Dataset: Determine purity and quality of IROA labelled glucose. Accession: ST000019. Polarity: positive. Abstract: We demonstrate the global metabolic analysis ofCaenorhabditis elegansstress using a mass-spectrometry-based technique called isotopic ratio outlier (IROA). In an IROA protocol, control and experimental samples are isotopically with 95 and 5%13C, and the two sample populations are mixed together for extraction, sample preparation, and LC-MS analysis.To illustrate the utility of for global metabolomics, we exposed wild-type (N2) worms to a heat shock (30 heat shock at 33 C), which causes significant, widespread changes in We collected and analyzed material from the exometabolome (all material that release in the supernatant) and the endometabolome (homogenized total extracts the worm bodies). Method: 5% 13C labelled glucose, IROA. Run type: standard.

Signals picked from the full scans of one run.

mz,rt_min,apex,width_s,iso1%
84.081,6.02,7.6e6,26,-
81.521,6.07,2.4e6,7,-
130.159,6.08,4.8e6,7,8
102.034,6.10,1.5e7,4,-
88.076,6.11,1.4e7,6,-
102.034,6.17,1.5e7,2,-
102.034,6.19,1.5e7,5,-
89.507,6.23,1.3e6,15,-
84.081,6.35,6.9e6,47,-
89.507,6.36,1.3e6,5,-
169.977,6.38,1.1e6,361,-
81.521,6.39,2.5e6,21,-
102.034,6.42,1.7e7,10,-
89.507,6.43,1.5e6,5,-
88.076,6.45,1.4e7,3,-
88.076,6.50,1.4e7,11,-
89.507,6.52,1.4e6,1,-
89.507,6.55,1.5e6,1,-
81.521,6.55,2.6e6,9,-
110.522,6.55,1.1e6,40,-
102.046,6.59,6.8e6,27,-
89.507,6.59,1.5e6,8,-
102.034,6.63,1.6e7,5,2
102.034,6.66,1.6e7,3,-
102.034,6.71,1.6e7,1,-
88.076,6.72,1.4e7,2,-
102.046,6.77,6.4e6,25,-
102.034,6.78,2.2e7,12,-
90.526,6.78,9.9e6,33,-
81.521,6.78,3.1e6,12,-
89.507,6.78,1.8e6,3,-
110.522,6.78,1.3e6,17,-
89.507,6.82,1.4e6,2,-
88.076,6.83,1.3e7,2,-
89.507,6.83,1.4e6,1,-
83.061,6.89,5.8e6,138,-
89.507,6.89,1.5e6,3,-
88.076,6.92,1.5e7,2,-
102.034,6.95,1.7e7,5,-
88.076,6.96,1.5e7,7,-
89.507,7.00,1.5e6,7,-
89.507,7.05,1.5e6,4,-
102.034,7.06,1.8e7,4,-
88.076,7.08,1.4e7,6,-
81.521,7.08,2.7e6,18,-
89.507,7.09,1.5e6,1,-
89.507,7.12,1.6e6,2,-
88.076,7.16,1.5e7,3,-
81.521,7.17,2.8e6,7,-
89.507,7.18,1.5e6,4,-
84.081,7.20,6.2e6,16,-
89.507,7.23,1.6e6,3,-
102.046,7.24,5.8e6,14,-
102.034,7.26,2.1e7,4,-
90.526,7.26,9.3e6,10,-
89.507,7.26,1.6e6,2,-
81.521,7.28,2.9e6,3,-
88.076,7.29,1.5e7,8,-
88.076,7.31,1.5e7,3,-
90.526,7.34,9.0e6,11,-
89.507,7.35,1.5e6,3,-
102.034,7.39,1.8e7,6,-
88.076,7.39,1.5e7,3,-
102.034,7.44,1.8e7,7,-
89.507,7.44,1.5e6,5,-
89.507,7.46,1.5e6,2,-
84.081,7.47,6.0e6,6,-
102.046,7.51,5.9e6,14,-
89.507,7.54,1.7e6,5,-
90.526,7.54,8.2e6,7,-
89.507,7.56,1.6e6,2,-
102.034,7.59,1.9e7,5,1
90.526,7.59,8.6e6,90,-
100.076,7.63,8.9e6,38,-
88.076,7.64,1.5e7,1,-
122.060,7.65,2.6e6,62,-
102.034,7.66,1.9e7,5,-
88.076,7.68,1.5e7,3,-
102.046,7.70,5.7e6,7,-
89.507,7.72,1.5e6,3,-
102.034,7.73,1.9e7,6,-
102.046,7.74,5.2e6,5,-
88.076,7.75,1.6e7,4,-
89.507,7.76,1.7e6,3,-
89.507,7.81,1.6e6,4,-
81.521,7.82,2.9e6,56,-
88.076,7.85,1.6e7,8,-
102.046,7.88,5.6e6,6,-
89.507,7.91,1.5e6,2,-
102.046,7.92,5.4e6,17,-
163.133,7.98,2.5e6,97,-
89.507,8.00,1.7e6,8,-
208.191,8.00,1.3e6,32,-
102.034,8.02,2.0e7,14,-
88.076,8.02,1.5e7,1,-
102.034,8.05,2.0e7,4,-
88.076,8.05,1.5e7,3,-
89.507,8.07,1.7e6,1,-
88.076,8.08,1.6e7,9,-
89.507,8.10,1.7e6,2,-
112.018,8.10,1.3e6,394,-
102.034,8.13,2.0e7,3,-
89.507,8.13,1.7e6,3,-
102.034,8.18,2.1e7,3,-
89.507,8.18,1.7e6,2,-
102.046,8.20,5.1e6,2,-
89.507,8.22,1.7e6,2,-
102.034,8.26,2.2e7,5,-
88.076,8.26,1.6e7,5,-
89.507,8.26,1.7e6,5,-
102.046,8.28,5.3e6,6,-
88.076,8.28,1.6e7,3,-
122.060,8.31,2.3e6,5,-
102.034,8.31,2.0e7,7,-
88.076,8.34,1.5e7,1,-
88.076,8.37,1.6e7,1,-
88.076,8.39,1.6e7,4,-
102.046,8.39,5.4e6,9,-
122.060,8.40,2.3e6,12,-
89.507,8.41,1.5e6,2,-
102.034,8.43,2.1e7,3,1
88.076,8.45,1.6e7,1,-
102.046,8.48,4.7e6,1,-
102.034,8.48,2.1e7,4,-
89.507,8.48,1.8e6,4,-
110.522,8.48,1.5e6,104,-
88.076,8.53,1.5e7,2,-
89.507,8.53,2.0e6,5,-
81.521,8.53,3.1e6,48,-
102.034,8.55,2.0e7,1,-
88.076,8.59,1.6e7,2,-
102.046,8.59,5.0e6,7,-
102.034,8.61,2.2e7,3,1
111.021,8.61,2.9e6,399,-
102.046,8.63,4.8e6,5,-
102.034,8.66,2.2e7,3,-
88.076,8.67,1.6e7,2,-
89.507,8.68,1.6e6,2,-
123.049,8.68,1.4e6,54,-
122.060,8.70,2.0e6,4,-
89.507,8.71,1.7e6,2,-
183.078,8.71,2.5e6,6,-
88.076,8.72,1.6e7,4,-
88.076,8.73,1.6e7,2,-
89.507,8.74,1.7e6,2,-
122.060,8.76,2.1e6,14,-
102.046,8.79,4.8e6,9,-
89.507,8.81,1.8e6,5,-
222.206,8.84,1.3e6,6,-
102.034,8.85,2.2e7,5,1
177.149,8.86,1.2e6,7,-
102.034,8.89,2.2e7,6,-
88.076,8.89,1.7e7,2,-
89.507,8.94,1.9e6,11,-
102.046,8.96,4.7e6,10,-
88.076,8.98,1.7e7,5,-
102.034,9.00,2.2e7,8,1
88.076,9.01,1.7e7,4,-
122.060,9.01,1.9e6,3,-
122.060,9.05,1.9e6,2,-
88.076,9.06,1.7e7,5,-
122.060,9.10,1.9e6,5,-
102.046,9.12,4.8e6,8,-
102.034,9.13,2.2e7,3,-
88.076,9.13,1.7e7,6,-
128.082,9.13,1.3e6,352,-
88.076,9.15,1.6e7,3,-
102.046,9.16,4.7e6,4,-
122.060,9.16,1.9e6,4,-
102.034,9.18,2.3e7,2,-
102.034,9.20,2.3e7,1,-
88.076,9.21,1.7e7,6,-
102.034,9.26,2.3e7,4,1
214.090,9.29,2.2e6,78,-
214.180,9.29,1.2e6,19,14
102.046,9.31,4.6e6,13,-
102.034,9.34,2.4e7,5,-
89.507,9.34,1.9e6,11,-
122.060,9.37,1.6e6,2,-
102.034,9.41,2.3e7,1,-
89.507,9.44,2.0e6,5,-
122.060,9.45,1.7e6,18,-
102.034,9.48,2.3e7,3,1
244.191,9.48,5.4e6,6,15
226.180,9.48,3.0e6,6,15
289.249,9.48,1.8e6,7,19
88.076,9.50,1.7e7,5,-
158.190,9.51,2.6e6,4,12
102.046,9.53,4.5e6,13,-
102.034,9.54,2.6e7,9,-
81.521,9.54,3.2e6,32,-
89.507,9.54,1.9e6,9,-
131.534,9.54,1.2e6,228,-
100.076,9.57,9.4e6,169,-
88.076,9.57,1.7e7,4,-
179.093,9.58,1.1e6,400,-
110.522,9.58,1.6e6,63,-
124.087,9.60,1.1e6,247,-
284.186,9.62,1.2e6,10,-
261.110,9.62,1.3e6,10,-
163.075,9.63,1.7e6,16,10
88.076,9.66,1.7e7,7,-
102.034,9.67,2.3e7,1,-
102.046,9.70,4.3e6,6,-
89.507,9.70,2.0e6,5,-
102.034,9.70,2.4e7,3,1
88.076,9.75,1.7e7,6,-
122.060,9.75,1.4e6,3,-
102.034,9.80,2.4e7,2,1
102.046,9.82,4.6e6,2,-
89.507,9.82,1.8e6,7,-
122.060,9.83,1.5e6,3,-
88.076,9.85,1.7e7,1,-
102.046,9.87,4.5e6,7,-
102.034,9.89,2.4e7,6,-
88.076,9.92,1.8e7,6,-
102.034,9.96,2.6e7,5,1
89.507,9.96,1.9e6,13,-
102.046,9.97,4.2e6,2,-
88.076,9.98,1.8e7,3,-
102.034,10.01,2.5e7,2,1
88.076,10.03,1.7e7,1,-
102.034,10.04,2.5e7,2,-
83.061,10.05,9.2e6,222,-
84.045,10.05,1.3e6,278,-
102.034,10.07,2.4e7,7,-
102.046,10.07,4.5e6,6,-
239.128,10.11,2.0e6,10,16
284.186,10.13,3.2e6,10,15
261.110,10.13,2.3e6,10,14
163.075,10.13,1.7e6,12,12
102.046,10.17,4.7e6,5,-
88.076,10.23,1.7e7,2,-
216.196,10.25,3.0e6,4,13
219.195,10.25,1.9e6,38,-
238.178,10.25,1.6e6,5,14
102.536,10.27,2.4e6,300,-
89.507,10.27,2.0e6,11,-
264.253,10.27,1.4e6,35,-
88.076,10.30,1.7e7,2,-
94.046,10.32,2.1e6,339,-
88.076,10.33,1.8e7,2,-
139.018,10.33,2.1e6,242,-
102.034,10.34,2.6e7,10,-
122.547,10.34,1.4e7,227,-
147.031,10.34,2.1e6,366,-
123.049,10.34,1.6e6,124,-
236.222,10.34,1.1e6,42,-
88.076,10.35,1.7e7,3,-
102.034,10.42,2.4e7,3,-
102.046,10.43,4.6e6,16,-
102.034,10.44,2.6e7,1,-
213.102,10.45,2.7e6,16,-
89.507,10.46,2.0e6,13,-
88.076,10.47,1.8e7,2,-
228.196,10.51,5.0e6,27,-
102.046,10.51,4.8e6,6,-
110.522,10.54,1.8e6,91,-
102.034,10.55,2.6e7,4,1
250.178,10.55,3.6e6,25,13
273.254,10.55,2.5e6,29,17
109.023,10.55,1.2e6,269,-
173.030,10.58,3.4e6,358,-
250.119,10.58,2.2e6,31,-
167.013,10.59,6.9e6,331,-
111.039,10.59,3.8e6,303,-
88.076,10.60,1.8e7,3,-
102.034,10.61,2.4e7,2,-
265.105,10.63,3.5e6,17,-
102.034,10.63,2.4e7,3,1
81.521,10.64,3.6e6,95,-
88.076,10.64,1.8e7,4,-
113.060,10.65,1.1e7,18,7
260.149,10.65,2.1e6,16,12
243.123,10.65,1.8e6,15,-
288.180,10.65,7.8e6,18,16
88.076,10.66,1.8e7,3,-
102.034,10.67,2.5e7,5,1
110.020,10.68,2.0e7,300,-
102.046,10.73,4.8e6,12,-
88.076,10.76,1.7e7,3,-
154.990,10.77,5.8e6,359,-
89.507,10.77,2.2e6,4,-
88.076,10.84,1.7e7,4,-
89.507,10.84,2.1e6,4,-
102.046,10.89,5.0e6,9,-
143.040,10.93,3.6e6,99,-
88.076,10.99,1.6e7,5,-
89.507,11.00,1.8e6,13,-
90.526,11.03,1.0e7,118,-
102.046,11.06,6.0e6,10,-
88.076,11.07,1.5e7,1,-
88.076,11.09,1.5e7,4,-
90.526,11.10,1.1e7,4,-
89.507,11.13,1.4e6,5,-
90.526,11.15,1.0e7,2,-
81.521,11.15,2.4e6,1,-
88.076,11.16,1.5e7,3,-
81.521,11.17,2.4e6,4,-
88.076,11.20,1.4e7,2,-
81.521,11.25,2.4e6,2,-
88.076,11.26,1.4e7,1,-
90.526,11.27,1.1e7,4,-
84.081,11.32,1.0e7,44,-
102.046,11.32,7.9e6,16,-
90.526,11.33,1.1e7,3,-
88.076,11.34,1.3e7,8,-
90.526,11.35,1.2e7,3,-
84.081,11.35,1.1e7,1,-
81.521,11.35,2.1e6,3,-
88.076,11.37,1.3e7,2,-
84.081,11.39,1.1e7,2,-
81.521,11.39,2.0e6,5,-
90.526,11.40,1.2e7,4,-
84.081,11.43,1.2e7,5,-
88.076,11.47,1.2e7,2,-
88.076,11.60,1.2e7,6,-
84.081,11.63,1.5e7,9,-
89.042,11.63,1.2e7,34,-
90.526,11.64,1.2e7,13,-
73.065,11.64,6.4e6,35,-
90.526,11.67,1.1e7,2,-
88.076,11.69,1.2e7,2,-
90.526,11.70,1.2e7,2,-
88.076,11.71,1.2e7,2,-
89.042,11.72,1.2e7,3,-
88.076,11.74,1.2e7,2,-
84.081,11.76,1.5e7,2,-
81.521,11.76,1.9e6,17,-
88.076,11.79,1.2e7,3,-
84.081,11.81,1.5e7,3,-
89.042,11.82,1.3e7,3,-
90.526,11.84,1.1e7,2,-
89.042,11.86,1.4e7,2,-
73.065,11.86,6.8e6,12,-
84.081,11.86,1.6e7,4,-
90.526,11.86,1.2e7,7,-
88.076,11.87,1.2e7,5,-
89.042,11.91,1.4e7,3,-
73.065,11.92,6.9e6,4,-
88.076,11.93,1.2e7,5,-
90.526,11.98,1.1e7,3,-
73.065,11.98,7.2e6,4,-
88.024,11.99,1.6e6,17,-
